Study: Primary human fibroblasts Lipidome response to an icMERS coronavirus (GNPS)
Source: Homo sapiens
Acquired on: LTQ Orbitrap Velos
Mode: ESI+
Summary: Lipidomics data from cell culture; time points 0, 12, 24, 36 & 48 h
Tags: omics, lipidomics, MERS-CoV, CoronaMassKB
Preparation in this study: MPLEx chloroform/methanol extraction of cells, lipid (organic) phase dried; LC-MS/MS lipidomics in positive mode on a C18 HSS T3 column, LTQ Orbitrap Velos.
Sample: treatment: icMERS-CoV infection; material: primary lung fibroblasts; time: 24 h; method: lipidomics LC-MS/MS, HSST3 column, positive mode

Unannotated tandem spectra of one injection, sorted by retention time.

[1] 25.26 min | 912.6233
199.187 2
215.171 1
227.201 68
227.829 5
271.276 1
287.213 2
303.299 3
309.330 22
310.366 1
359.323 2
431.427 3
441.492 1
475.424 2
487.485 3
519.433 1
531.465 2
575.565 1
587.503 2
613.511 2
669.618 1
713.526 1
725.645 1
807.793 1
877.476 1
880.522 1
895.644 100
896.696 2

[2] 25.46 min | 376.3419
83.069 9
85.107 9
95.125 5
97.132 3
109.109 2
111.083 5
113.025 34
118.135 2
121.094 1
125.104 3
131.032 100
137.104 3
139.116 2
149.133 2
151.152 2
153.191 2
155.177 1
161.181 2
163.185 1
167.188 2
191.118 6
236.297 1
253.268 2
254.227 4
259.275 2
261.248 1
293.250 4
302.375 2
318.362 1
319.307 4
320.312 3
341.202 2
344.350 2
348.375 2
358.281 18
359.387 5

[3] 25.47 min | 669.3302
147.117 4
175.015 4
181.025 58
189.030 11
189.164 1
227.046 11
231.077 2
239.046 3
241.062 4
245.093 14
257.057 5
283.109 20
295.108 2
297.124 3
313.119 53
327.134 2
339.171 2
353.187 3
369.182 100
383.197 3
501.142 5
557.205 35
613.268 30
669.330 6

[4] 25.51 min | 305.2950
109.130 4
123.166 7
135.171 8
137.123 3
149.178 10
151.109 8
161.143 3
163.186 7
175.210 8
177.185 4
179.226 16
189.225 3
193.196 6
203.256 9
205.254 7
207.215 5
209.227 3
217.206 3
219.241 7
221.251 8
231.260 7
235.287 8
245.289 5
249.230 7
260.313 2
261.295 3
273.238 3
277.345 4
287.285 100
288.209 3

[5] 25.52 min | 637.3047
147.116 1
239.046 1
295.109 1
337.023 6
393.085 15
469.116 4
525.179 39
581.240 100
637.303 15

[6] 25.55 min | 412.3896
141.151 3
156.135 4
159.093 4
225.229 7
238.296 21
239.262 6
255.260 3
267.199 3
269.225 8
289.327 3
293.291 6
296.285 3
314.298 3
324.282 6
327.298 3
337.412 4
338.382 7
350.278 3
351.352 7
352.424 15
354.370 23
367.418 3
369.310 3
370.226 6
376.367 10
377.299 16
378.010 3
380.435 7
383.390 6
384.389 4
393.426 25
394.366 100
395.293 52
396.233 4
397.731 4
412.384 73

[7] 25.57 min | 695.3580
184.030 11
283.331 6
309.285 9
310.381 15
409.108 7
460.473 6
509.353 6
558.749 5
563.566 8
567.304 8
583.248 8
594.511 6
608.501 11
610.189 10
619.362 6
620.533 8
621.623 16
631.476 6
634.776 13
635.546 34
636.474 13
637.515 22
639.542 19
651.468 12
652.505 7
658.406 7
659.511 6
660.579 9
662.845 9
663.645 13
670.769 10
676.628 27
677.609 100
678.479 51
686.424 8
687.067 8

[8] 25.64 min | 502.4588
140.127 5
251.242 3
277.328 1
363.396 42
364.040 3
389.443 9
390.417 100
391.389 2
484.438 2
485.436 4

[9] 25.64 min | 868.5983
99.044 2
111.044 3
125.059 1
133.086 2
155.070 2
171.137 98
199.168 11
207.997 2
227.200 100
309.278 10

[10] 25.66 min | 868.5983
199.132 6
207.995 1
227.157 100
228.008 2
303.278 2
309.264 15
331.250 1
359.385 2
381.369 1
431.354 3
441.306 1
475.383 3
487.414 5
501.398 1
519.432 1
531.524 3
569.479 2
625.555 1
661.810 2
669.512 1
683.696 7
725.737 2
781.665 2
783.700 3
809.733 1
827.984 1
836.656 1
849.977 1
850.800 8
851.685 85
852.806 1

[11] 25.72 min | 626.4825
283.289 24
415.358 2
437.502 3
514.466 22
563.543 1
607.946 1
608.712 8
609.548 100
610.151 3

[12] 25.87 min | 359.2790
116.137 4
135.071 19
149.095 6
158.172 10
159.178 8
177.172 6
189.174 5
191.176 9
205.224 9
213.224 4
217.218 5
229.214 5
231.273 4
233.242 15
239.205 5
246.263 8
247.144 24
257.215 8
259.287 6
269.149 4
271.274 7
275.205 8
283.719 4
285.285 11
289.328 14
299.236 10
301.257 19
303.202 19
313.257 13
317.304 5
323.314 15
324.302 4
331.401 13
341.320 100
342.304 16
357.398 8

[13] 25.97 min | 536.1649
147.065 3
149.044 60
167.055 19
184.073 3
212.959 1
221.084 11
223.063 9
225.042 7
239.094 7
281.050 62
283.030 2
299.061 100
315.236 2
324.985 1
326.965 7
341.017 7
344.975 33
355.069 3
359.028 14
399.003 1
415.035 20
504.446 1

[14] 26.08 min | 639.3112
301.210 1
369.181 2
393.085 2
394.089 4
395.090 3
525.181 1
526.181 9
527.184 19
582.244 21
583.247 100
639.310 33

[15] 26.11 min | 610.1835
91.057 2
147.065 2
149.044 50
167.055 14
184.072 2
221.083 53
223.063 1
225.042 7
239.094 31
266.998 14
268.977 4
281.050 28
285.009 100
292.201 2
295.193 6
299.061 49
313.204 7
314.208 1
326.964 3
339.037 3
341.016 2
344.975 17
355.069 88
359.026 3
371.264 2
373.080 1
376.259 1
385.228 1
400.983 26
415.034 7
418.994 18
525.385 6
526.357 2

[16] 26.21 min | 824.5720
171.088 22
199.119 5
227.176 100
228.015 3
271.326 1
309.308 6
359.340 2
431.376 4
475.404 1
487.504 5
526.391 4
531.396 3
546.446 2
568.427 3
581.464 1
637.578 1
639.728 2
681.644 1
737.636 1
761.559 1
763.529 2
765.731 3
788.668 2
792.913 1
806.517 9
807.652 65

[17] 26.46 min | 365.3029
97.029 12
123.074 8
137.102 3
149.058 3
151.136 5
165.152 4
179.137 3
205.227 2
207.199 5
221.124 4
223.226 3
225.123 2
233.287 3
235.125 3
239.180 7
243.195 3
249.220 3
251.282 3
253.220 5
263.249 5
265.289 3
267.280 3
281.282 4
289.325 3
291.292 4
295.337 2
303.297 3
305.348 6
307.297 14
309.218 14
319.373 7
323.321 4
329.313 15
333.332 9
337.401 5
347.347 100

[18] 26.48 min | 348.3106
89.043 10
123.109 2
128.150 3
133.074 6
134.154 3
147.928 2
151.020 41
152.060 21
164.142 2
165.138 3
166.212 5
171.166 2
178.212 2
190.113 2
198.166 2
239.205 2
247.265 2
250.152 3
251.194 3
257.116 2
262.979 5
264.325 2
286.307 14
288.279 3
290.296 8
292.076 8
301.344 2
310.128 2
312.307 6
313.325 20
316.163 5
320.306 7
330.301 64
331.341 49
332.203 2
348.315 100

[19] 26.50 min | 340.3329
123.127 3
137.156 2
152.093 2
180.213 1
200.153 2
209.142 2
212.040 2
214.114 1
223.230 2
225.054 2
226.195 2
228.238 5
238.236 2
256.277 4
258.203 2
262.315 1
265.209 2
266.311 6
267.261 63
268.102 4
270.164 2
276.342 4
280.291 35
281.338 7
282.232 3
284.324 7
285.208 2
298.327 23
304.314 8
305.361 6
310.381 2
312.324 100
312.998 3
322.316 85
323.310 12
324.919 3

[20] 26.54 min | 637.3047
147.116 1
239.046 1
295.108 1
337.023 6
393.086 15
469.116 4
525.179 38
581.241 100
637.303 14

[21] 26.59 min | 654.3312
283.250 6
309.327 5
310.282 6
311.276 3
373.233 2
389.413 2
398.287 1
486.483 4
500.707 2
501.571 3
515.578 2
542.539 15
580.655 1
582.661 2
595.769 1
596.596 5
597.615 4
598.529 2
623.724 1
635.593 4
636.635 29
637.463 100
639.778 1

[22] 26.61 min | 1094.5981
296.252 1
325.313 2
341.313 8
457.362 1
493.320 39
569.458 2
609.466 3
625.447 48
737.482 3
744.656 1
777.505 100
778.430 2
838.894 2
853.824 3
868.591 2
874.732 1
908.884 2
909.696 58
910.445 1
985.577 1
989.915 2
1008.174 1
1009.866 2
1031.414 2
1035.017 2
1036.574 1
1073.598 3
1075.932 1
1077.185 6
1077.921 5

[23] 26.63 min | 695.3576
123.041 11
123.117 15
184.073 100
211.092 13
264.155 10
270.911 9
277.175 10
283.262 15
298.678 9
309.277 20
324.215 14
327.240 8
372.222 14
374.759 9
402.412 10
457.192 24
506.343 21
519.400 10
543.976 9
557.449 11
621.391 59
670.882 9
685.643 10

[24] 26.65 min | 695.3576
184.037 11
310.341 10
324.396 10
325.264 11
356.412 10
371.364 12
414.382 14
439.342 12
505.483 11
525.394 10
550.456 13
552.626 10
571.440 15
583.498 11
593.505 20
597.645 20
607.560 10
608.568 18
612.616 10
619.551 17
621.474 68
622.537 30
632.781 10
634.740 23
635.537 21
636.414 16
637.539 35
639.511 14
658.980 16
659.637 26
663.570 23
665.472 10
676.705 45
677.552 100
678.590 46
686.877 22

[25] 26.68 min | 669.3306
181.025 11
245.093 3
283.109 3
301.156 9
313.119 7
339.171 1
369.182 70
383.198 1
501.142 4
557.205 35
613.267 100
637.302 1
669.330 43

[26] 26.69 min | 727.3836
118.122 2
146.981 2
161.981 1
181.026 1
184.072 5
200.933 1
301.155 3
369.181 27
377.133 1
543.492 3
544.493 1
557.204 12
581.220 1
606.531 1
607.761 1
613.266 90
643.290 4
650.430 1
669.329 100

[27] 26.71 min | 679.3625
93.038 1
97.014 1
106.885 1
124.998 2
133.085 3
143.946 1
184.073 100
185.076 13
190.201 1
280.843 1
292.235 2
301.211 2
309.277 8
423.194 2
505.352 3
607.392 1
621.309 3
633.073 1
661.502 2

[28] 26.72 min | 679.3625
184.073 58
301.258 5
397.368 5
401.435 9
405.410 4
423.521 11
431.526 4
476.800 4
485.541 5
491.513 4
505.503 7
517.530 5
529.482 4
546.540 6
555.458 5
566.658 5
567.631 10
576.726 8
585.723 4
592.656 7
603.617 11
604.672 4
605.534 9
607.924 5
619.502 16
621.434 44
623.545 21
633.600 6
635.500 5
636.791 7
643.616 12
647.746 9
660.595 30
661.571 100
662.614 63
667.013 4

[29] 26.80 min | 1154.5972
255.272 10
257.305 12
309.269 42
453.549 11
474.032 16
487.433 15
589.720 14
619.809 9
651.196 20
806.800 16
819.516 13
820.463 32
824.509 12
867.600 11
870.654 14
876.827 28
879.937 16
912.848 9
916.110 8
940.744 14
961.050 10
968.573 14
1012.643 12
1016.019 16
1036.523 9
1067.840 47
1082.658 13
1087.637 17
1091.750 21
1094.614 37
1105.875 13
1110.624 34
1119.595 18
1122.283 22
1122.946 13
1137.542 100

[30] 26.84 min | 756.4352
97.101 2
103.039 18
104.042 2
133.086 2
146.981 11
184.073 100
207.997 12
223.089 2
261.903 2
309.278 21
310.281 21
311.283 11
369.181 18
376.682 2
384.701 2
476.809 2
482.100 2
549.483 6
551.504 5
557.205 8
571.467 3
573.483 5
580.451 2
600.531 2
613.267 50
669.329 48
697.475 3

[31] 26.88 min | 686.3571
283.271 11
284.354 9
311.381 7
341.082 7
342.217 5
343.182 10
355.147 14
356.176 7
357.153 13
358.408 2
413.308 4
429.181 46
430.182 36
431.143 100
432.202 8
447.244 3
459.407 3
481.482 3
573.466 3
574.540 18
612.599 3
626.606 18
627.582 4
628.591 7
629.451 3
630.469 4
650.872 5
651.534 8
653.275 4
654.481 3
656.031 3
667.751 5
668.663 27
669.580 33
670.272 3
677.872 8

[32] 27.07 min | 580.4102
376.313 2
440.410 1
478.431 2
496.408 100
497.424 3
524.410 21
525.265 14
562.497 3

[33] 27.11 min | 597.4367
253.201 1
255.218 2
347.355 1
351.307 2
353.289 2
379.106 1
423.287 1
447.465 1
450.394 1
469.020 1
479.396 1
482.006 1
495.444 2
499.288 1
509.326 1
512.219 1
521.499 3
523.473 3
527.411 1
533.532 2
534.700 1
535.466 1
537.479 8
538.248 2
539.542 5
541.378 5
551.912 1
553.427 1
561.455 2
562.391 1
578.868 2
579.643 19
580.591 100
588.634 2

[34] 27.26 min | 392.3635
109.090 2
113.025 6
123.153 3
148.959 20
150.051 8
164.173 2
195.178 2
225.148 2
237.270 2
247.310 2
249.149 2
251.130 5
252.117 5
253.210 2
254.309 2
261.188 2
262.180 9
265.202 3
266.292 4
277.326 2
279.141 13
280.111 26
292.353 2
307.201 2
308.195 13
334.372 3
335.366 5
336.253 11
337.156 5
346.322 3
348.378 3
350.332 2
356.299 5
357.302 4
374.290 100
375.286 19

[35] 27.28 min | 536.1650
147.065 4
149.044 63
167.055 19
169.047 2
221.084 11
223.063 8
225.042 9
239.094 7
281.050 58
283.030 2
285.009 1
299.061 100
324.986 1
326.965 8
341.017 7
344.975 34
355.069 2
358.308 2
359.028 14
399.006 1
415.035 15

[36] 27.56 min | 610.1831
91.057 2
147.065 3
149.044 43
167.055 13
184.073 1
221.084 52
223.063 1
225.042 7
239.094 33
266.998 12
268.978 3
281.051 27
285.009 94
299.061 47
309.278 5
310.281 6
326.965 4
339.038 3
341.016 2
344.975 14
355.069 100
359.029 2
373.079 2
400.984 25
415.035 8
418.994 17

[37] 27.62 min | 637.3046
147.116 1
239.046 1
337.023 7
353.187 2
393.085 15
469.116 4
525.178 37
581.240 100
637.301 14

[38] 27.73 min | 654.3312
227.177 3
285.296 2
308.869 2
310.784 2
371.357 2
375.281 2
398.379 2
447.918 2
469.542 2
542.586 10
564.557 2
569.406 3
578.637 2
580.708 2
581.612 6
582.492 4
587.242 2
591.249 2
594.552 5
595.456 4
596.620 20
597.898 5
608.483 2
610.738 2
611.536 2
614.891 2
619.409 3
622.615 4
623.974 2
629.872 2
635.835 4
636.739 21
637.458 100
638.561 5
639.427 3
645.789 3

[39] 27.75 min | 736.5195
171.084 37
184.123 3
227.176 100
303.181 2
309.350 2
369.381 3
371.317 3
431.303 2
443.444 2
453.439 2
487.522 3
527.121 2
532.612 3
537.447 2
551.654 9
593.551 2
601.406 2
607.498 2
636.682 4
651.550 2
654.535 17
660.731 2
669.254 2
670.210 3
673.669 2
676.667 3
677.720 3
678.708 2
687.582 2
690.729 2
701.604 4
704.582 3
718.666 19
719.576 94
720.444 2
728.206 3

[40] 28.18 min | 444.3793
207.147 4
212.191 4
268.221 4
276.262 8
281.233 4
285.207 6
286.140 5
297.229 4
318.243 10
324.384 9
325.360 29
327.362 4
342.360 8
345.330 12
349.326 4
359.112 4
360.144 6
362.445 4
371.359 5
381.313 8
384.353 13
386.324 5
388.298 19
398.348 5
399.332 5
400.221 4
408.440 8
409.380 16
412.225 10
413.351 4
416.511 5
425.423 4
426.410 100
427.361 78
435.675 20
444.385 99
